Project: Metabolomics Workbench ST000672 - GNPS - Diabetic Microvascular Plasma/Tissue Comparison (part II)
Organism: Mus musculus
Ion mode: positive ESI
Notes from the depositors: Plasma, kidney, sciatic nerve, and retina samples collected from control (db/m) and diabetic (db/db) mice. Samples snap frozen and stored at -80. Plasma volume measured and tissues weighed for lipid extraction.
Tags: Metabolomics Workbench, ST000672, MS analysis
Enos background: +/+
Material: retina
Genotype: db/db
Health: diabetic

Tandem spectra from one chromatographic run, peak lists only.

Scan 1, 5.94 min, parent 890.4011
strong (>30%): 873.384
medium (5-30%): 890.405 832.581 872.387
weak (<5%): 755.303 697.521 813.517 630.555 705.586

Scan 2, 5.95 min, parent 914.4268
strong (>30%): 869.372 914.426 856.578
medium (5-30%): 729.582
weak (<5%): 751.294 637.558 184.074 791.325 633.217 395.237

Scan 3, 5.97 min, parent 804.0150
strong (>30%): 184.073 804.026 620.471 744.460
medium (5-30%): 413.267 621.484 619.467 745.486 745.564 743.466 725.534 745.452 414.270 618.337

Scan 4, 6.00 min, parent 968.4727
strong (>30%): 968.483 869.369
medium (5-30%): 881.589 910.604 673.516 881.633 814.541
weak (<5%): 814.522 828.547 783.607 909.616 880.554 673.542 950.645

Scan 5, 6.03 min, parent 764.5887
strong (>30%): 623.501
medium (5-30%): 706.536 184.073
weak (<5%): 339.289 337.274

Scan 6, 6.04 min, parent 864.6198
strong (>30%): 723.531 806.567
medium (5-30%): 184.072
weak (<5%): 385.272

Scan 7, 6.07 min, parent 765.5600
strong (>30%): 624.505
medium (5-30%): 623.503 707.540
weak (<5%): 580.537 184.074

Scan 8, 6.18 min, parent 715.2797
strong (>30%): 600.510 184.071 574.486
medium (5-30%): 314.273 124.999

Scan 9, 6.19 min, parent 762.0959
strong (>30%): 184.073
medium (5-30%): 577.511 185.074 623.527 124.997
weak (<5%): 186.080 623.509

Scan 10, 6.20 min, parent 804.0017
strong (>30%): 783.573 662.516 184.072 625.507 784.575 782.555
medium (5-30%): 783.526 759.427 623.507 782.585 624.520 663.521 761.429 621.477

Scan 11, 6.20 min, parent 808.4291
strong (>30%): 184.073 185.076
medium (5-30%): 186.077 805.994 125.000
weak (<5%): 86.098

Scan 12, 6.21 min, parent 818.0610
strong (>30%): 806.568 807.570 818.055
medium (5-30%): 184.073 770.477 769.480 808.572 645.481 676.537 646.498
weak (<5%): 551.334 550.332 185.073 811.567

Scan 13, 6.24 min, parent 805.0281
strong (>30%): 184.072 717.588 623.501 367.193 760.430 624.497 745.470 621.488 802.459
medium (5-30%): 782.565 478.338 759.435 676.901 621.466

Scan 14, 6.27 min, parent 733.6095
strong (>30%): 184.073 185.076
medium (5-30%): 731.213 125.000
weak (<5%): 86.098

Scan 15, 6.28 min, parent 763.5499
strong (>30%): 623.502 184.073
medium (5-30%): 185.076 578.522 622.492
weak (<5%): 577.519 579.552 578.498 621.466

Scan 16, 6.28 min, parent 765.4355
strong (>30%): 624.505 623.502
weak (<5%): 580.537 622.516 763.079 313.274

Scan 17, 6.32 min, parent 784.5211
strong (>30%): 184.073 185.075
medium (5-30%): 186.077 782.067
weak (<5%): 125.000

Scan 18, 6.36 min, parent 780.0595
strong (>30%): 759.571 758.568 184.074 760.576 597.484 721.479 638.519
medium (5-30%): 721.547 575.511 185.076 733.561 624.500 744.624 734.549

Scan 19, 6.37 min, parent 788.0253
strong (>30%): 184.073 603.531 734.558 758.560
medium (5-30%): 672.517 186.078 185.067 647.502 187.088 649.509 603.547 124.999 785.981 783.546

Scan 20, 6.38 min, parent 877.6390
strong (>30%): 790.540 649.519 877.646

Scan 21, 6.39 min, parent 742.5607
strong (>30%): 601.511
medium (5-30%): 600.505 627.533 599.500
weak (<5%): 314.276 313.274 315.280

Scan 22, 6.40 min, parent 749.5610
strong (>30%): 386.277 385.274 608.510 364.261 360.261 359.258 365.264
medium (5-30%): 390.277 391.278 731.518 362.278 509.287 361.272 388.261

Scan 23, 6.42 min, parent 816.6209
strong (>30%): 675.531 758.566
medium (5-30%): 184.073
weak (<5%): 631.559

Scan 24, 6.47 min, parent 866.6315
strong (>30%): 725.548
medium (5-30%): 808.584
weak (<5%): 681.579 184.073

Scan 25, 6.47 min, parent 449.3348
strong (>30%): 449.339 59.063
medium (5-30%): 319.185
weak (<5%): 350.347 100.115 84.085

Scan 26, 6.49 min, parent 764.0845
strong (>30%): 623.501
medium (5-30%): 579.533
weak (<5%): 184.072

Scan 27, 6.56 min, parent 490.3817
strong (>30%): 100.113 162.029
medium (5-30%): 55.058 124.013 83.084

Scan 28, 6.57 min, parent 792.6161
strong (>30%): 651.532 734.568 184.073

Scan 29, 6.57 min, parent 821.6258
strong (>30%): 184.073 734.567
medium (5-30%): 185.076
weak (<5%): 818.958

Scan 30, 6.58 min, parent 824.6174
strong (>30%): 824.610 766.569
medium (5-30%): 184.072
weak (<5%): 737.575 725.517 821.598 526.298 736.575 651.532

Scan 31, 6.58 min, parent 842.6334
strong (>30%): 784.583 701.548
medium (5-30%): 184.073 657.572

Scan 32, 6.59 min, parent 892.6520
strong (>30%): 751.564
medium (5-30%): 834.598

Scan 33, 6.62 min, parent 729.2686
strong (>30%): 184.073 711.595 549.548
medium (5-30%): 264.264 548.541 531.527 367.269 265.282 363.275 364.289 706.529 530.523
weak (<5%): 365.271 588.559

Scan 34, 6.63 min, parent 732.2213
strong (>30%): 184.073
medium (5-30%): 185.076
weak (<5%): 714.595 125.000 730.269

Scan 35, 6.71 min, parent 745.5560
strong (>30%): 734.565 184.073
medium (5-30%): 697.474 604.536 573.480 735.573 551.495
weak (<5%): 478.324 736.576 185.076

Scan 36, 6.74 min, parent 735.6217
strong (>30%): 184.073 185.075
medium (5-30%): 733.225 125.000
weak (<5%): 86.098 497.342 496.339 479.328

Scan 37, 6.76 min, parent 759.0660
strong (>30%): 184.073
medium (5-30%): 756.547 185.079 757.555 734.572 735.575 759.069 698.479
weak (<5%): 697.478 573.490 740.623 125.001 757.191 723.492

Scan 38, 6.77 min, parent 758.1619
strong (>30%): 184.073
weak (<5%): 185.074 739.596 756.547 736.603 125.000

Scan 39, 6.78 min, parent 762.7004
strong (>30%): 184.073 185.076
medium (5-30%): 186.077 760.155 125.000
weak (<5%): 86.098

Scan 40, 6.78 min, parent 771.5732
strong (>30%): 771.575 760.582 630.542
medium (5-30%): 184.073 723.489 629.537 628.535 599.498 762.589
weak (<5%): 504.348 761.611 761.574 478.336 763.587

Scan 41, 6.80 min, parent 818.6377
strong (>30%): 760.581 677.547
medium (5-30%): 184.072
weak (<5%): 633.578

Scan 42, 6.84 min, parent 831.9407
strong (>30%): 810.601 811.592 184.074 812.606 788.451
medium (5-30%): 786.618 367.197 786.581 603.526 748.582 808.032 787.478 788.477 368.200

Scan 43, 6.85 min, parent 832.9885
strong (>30%): 184.074
medium (5-30%): 787.455 367.194 651.531 788.463 830.494 652.535 788.443 649.521 550.326 506.365 503.184 368.201 506.336

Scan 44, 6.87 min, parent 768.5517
strong (>30%): 627.533 768.560
medium (5-30%): 341.305 184.073

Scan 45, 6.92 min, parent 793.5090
strong (>30%): 652.534 651.531
medium (5-30%): 654.593
weak (<5%): 654.210 650.455 341.305 342.308 791.021 653.603

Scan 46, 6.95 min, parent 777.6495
strong (>30%): 636.542 184.073 414.307 386.277 413.304 385.273 392.291 364.260 393.294
medium (5-30%): 365.263 759.544 537.315 768.549 627.536

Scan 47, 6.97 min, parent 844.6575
strong (>30%): 786.598
medium (5-30%): 184.073 659.595 703.563
weak (<5%): 761.589

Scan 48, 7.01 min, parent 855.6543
strong (>30%): 768.549 627.532
medium (5-30%): 184.074 341.305 837.619
weak (<5%): 810.603

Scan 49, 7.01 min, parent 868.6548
strong (>30%): 810.597
medium (5-30%): 868.649 184.072
weak (<5%): 683.595

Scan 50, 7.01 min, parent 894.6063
strong (>30%): 836.611
medium (5-30%): 753.576 184.072 811.598
weak (<5%): 835.616

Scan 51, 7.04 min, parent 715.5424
strong (>30%): 715.551
medium (5-30%): 600.500 574.529 338.278 337.280 552.510 378.285 379.275 566.519
weak (<5%): 551.492 184.074 325.268 573.508 314.277

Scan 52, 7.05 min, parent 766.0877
strong (>30%): 625.516 624.511 184.073 651.533
medium (5-30%): 580.533 387.286 388.287 581.523 624.555 723.486 362.266 389.298 388.306 764.093

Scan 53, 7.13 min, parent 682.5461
strong (>30%): 682.538 337.273 361.274
medium (5-30%): 665.510 647.500 385.274 311.237 269.226
weak (<5%): 203.179 287.235 339.289 293.223 189.161 665.438

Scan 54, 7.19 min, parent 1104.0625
strong (>30%): 534.527 1090.786 1104.054 552.531
medium (5-30%): 264.262

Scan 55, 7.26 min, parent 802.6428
strong (>30%): 744.590
medium (5-30%): 184.073 385.272 418.308
weak (<5%): 661.555 759.520

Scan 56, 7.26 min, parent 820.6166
strong (>30%): 820.615 762.599
medium (5-30%): 679.564 184.073
weak (<5%): 341.306

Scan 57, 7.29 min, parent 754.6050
strong (>30%): 613.549 362.277 393.295 363.280 361.274 392.292 394.298
medium (5-30%): 736.551 612.544 485.284 486.287 295.318 611.540
weak (<5%): 308.303

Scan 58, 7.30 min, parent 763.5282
strong (>30%): 184.073 185.075
medium (5-30%): 761.167 125.000
weak (<5%): 525.373 86.098

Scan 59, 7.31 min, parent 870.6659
strong (>30%): 812.610
medium (5-30%): 870.666 184.073
weak (<5%): 685.602

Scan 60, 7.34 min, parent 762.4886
strong (>30%): 184.073
medium (5-30%): 760.167 125.000 184.858 524.370 185.066 185.169 184.963
weak (<5%): 86.098 579.532 478.328 506.359 166.063

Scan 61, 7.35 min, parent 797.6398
strong (>30%): 656.566
medium (5-30%): 655.564

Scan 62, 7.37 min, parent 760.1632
strong (>30%): 184.074
weak (<5%): 125.001 185.076

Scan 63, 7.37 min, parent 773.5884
strong (>30%): 773.595 762.594 632.566
medium (5-30%): 184.073 725.505 601.510
weak (<5%): 763.593 579.538 631.556 605.543 478.324 630.557 506.360 765.604

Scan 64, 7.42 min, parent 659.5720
strong (>30%): 313.274 314.277 642.516 624.504
medium (5-30%): 386.276 385.274 312.241 311.237 294.230 293.227
weak (<5%): 227.178 257.250

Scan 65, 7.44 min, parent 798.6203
strong (>30%): 657.572 789.617
medium (5-30%): 790.622 788.614 656.567 791.621 184.073 655.567

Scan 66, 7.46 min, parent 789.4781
strong (>30%): 184.073 185.076
medium (5-30%): 787.099 125.000
weak (<5%): 525.373 86.098 184.962 524.370 606.548

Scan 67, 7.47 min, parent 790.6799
strong (>30%): 184.073 185.076
medium (5-30%): 186.078 788.097 125.000
weak (<5%): 385.273 86.098

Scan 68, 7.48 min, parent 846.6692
strong (>30%): 788.614
medium (5-30%): 846.662 184.074 661.612
weak (<5%): 705.576

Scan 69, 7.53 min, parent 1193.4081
strong (>30%): 810.593 788.614 1193.400
medium (5-30%): 789.612 184.073 751.530 811.592

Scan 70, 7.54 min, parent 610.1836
strong (>30%): 610.182 355.070
medium (5-30%): 281.050 221.084 266.999 575.500 400.983 313.273 337.273 415.037
weak (<5%): 489.052 577.127 326.966 147.066

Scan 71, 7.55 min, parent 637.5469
strong (>30%): 637.552 620.522 602.519 314.278 315.280
medium (5-30%): 313.274 316.286 363.288 288.239 619.520 289.243 364.285 204.184
weak (<5%): 271.235

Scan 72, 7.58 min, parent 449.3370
strong (>30%): 449.344 59.064
weak (<5%): 414.346

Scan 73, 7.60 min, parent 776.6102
strong (>30%): 776.610
medium (5-30%): 184.073 385.273 392.292 635.536
weak (<5%): 508.280 307.299 663.455 294.317 758.537 733.508

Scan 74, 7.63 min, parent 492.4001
strong (>30%): 102.128 492.401
medium (5-30%): 475.298 363.171 419.234 307.109
weak (<5%): 149.024 100.113 167.030 60.082

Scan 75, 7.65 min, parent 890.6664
strong (>30%): 890.661
medium (5-30%): 789.617 184.073
weak (<5%): 788.615 832.582

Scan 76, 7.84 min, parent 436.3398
strong (>30%): 436.339 391.286 149.023
medium (5-30%): 167.035 279.161 353.204 419.313
weak (<5%): 261.149 113.131 353.189 88.116 57.075

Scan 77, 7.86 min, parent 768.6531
strong (>30%): 627.530 768.651 709.514
medium (5-30%): 341.303 100.112 563.540 653.548
weak (<5%): 184.074 579.542 585.531 265.271 605.537 579.581 307.300

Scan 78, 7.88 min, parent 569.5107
strong (>30%): 551.507 313.272
medium (5-30%): 551.479 311.256 123.124
weak (<5%): 257.248 239.243

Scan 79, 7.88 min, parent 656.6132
strong (>30%): 591.374 309.046 656.618 621.417 579.331
medium (5-30%): 549.288 639.422 88.114 638.618 621.440 603.419 252.971 638.589 327.063

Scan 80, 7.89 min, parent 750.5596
strong (>30%): 750.553 184.073 609.572
medium (5-30%): 88.114 185.076 186.078 607.568 608.570 748.207
weak (<5%): 390.276 609.525 748.244 626.584

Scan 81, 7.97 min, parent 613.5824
strong (>30%): 578.520 340.293
medium (5-30%): 313.273 314.277 339.287 596.532
weak (<5%): 577.516

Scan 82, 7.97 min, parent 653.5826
strong (>30%): 653.574 59.063
medium (5-30%): 577.561
weak (<5%): 576.564 617.501 264.267 329.245 311.231 635.545 385.286 341.306 311.254 60.066 227.180

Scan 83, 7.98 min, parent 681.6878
strong (>30%): 664.457 681.688
medium (5-30%): 608.393 552.329 496.267 88.114 576.571 495.263 607.385
weak (<5%): 551.330 264.268 621.457

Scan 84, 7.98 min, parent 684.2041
strong (>30%): 684.197
medium (5-30%): 429.089 341.015 355.067 221.082
weak (<5%): 281.049 266.996 207.033 400.983 147.065 682.011 295.106 445.120 324.982

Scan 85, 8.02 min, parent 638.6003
strong (>30%): 603.534 339.289
medium (5-30%): 365.304 313.272 621.543
weak (<5%): 341.305 337.274

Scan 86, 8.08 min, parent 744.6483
strong (>30%): 744.643
medium (5-30%): 100.113 184.073
weak (<5%): 684.500 344.198 629.548 430.327 343.196 400.224 684.534 83.086 684.472 727.520 504.334

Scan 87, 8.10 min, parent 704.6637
strong (>30%): 704.665
medium (5-30%): 59.063
weak (<5%): 313.275 628.608 184.074 702.448 392.300 702.407 563.550 628.581 603.601 60.084

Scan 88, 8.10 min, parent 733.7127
strong (>30%): 733.715 184.073 88.114
medium (5-30%): 628.607 342.305 341.308 185.076 314.275 420.325 313.280 646.596 592.555
weak (<5%): 592.588 262.260

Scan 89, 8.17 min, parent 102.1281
strong (>30%): 102.129 60.048 60.085
weak (<5%): 58.068 74.098 84.084 53.006 57.073

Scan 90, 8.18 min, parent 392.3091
strong (>30%): 149.023 150.027
medium (5-30%): 167.034 280.161 168.038
weak (<5%): 279.160 262.154 71.087 121.030 113.132 57.073

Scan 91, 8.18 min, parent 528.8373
strong (>30%): 367.192 528.838 507.345
weak (<5%): 366.031 163.016 511.461 125.000
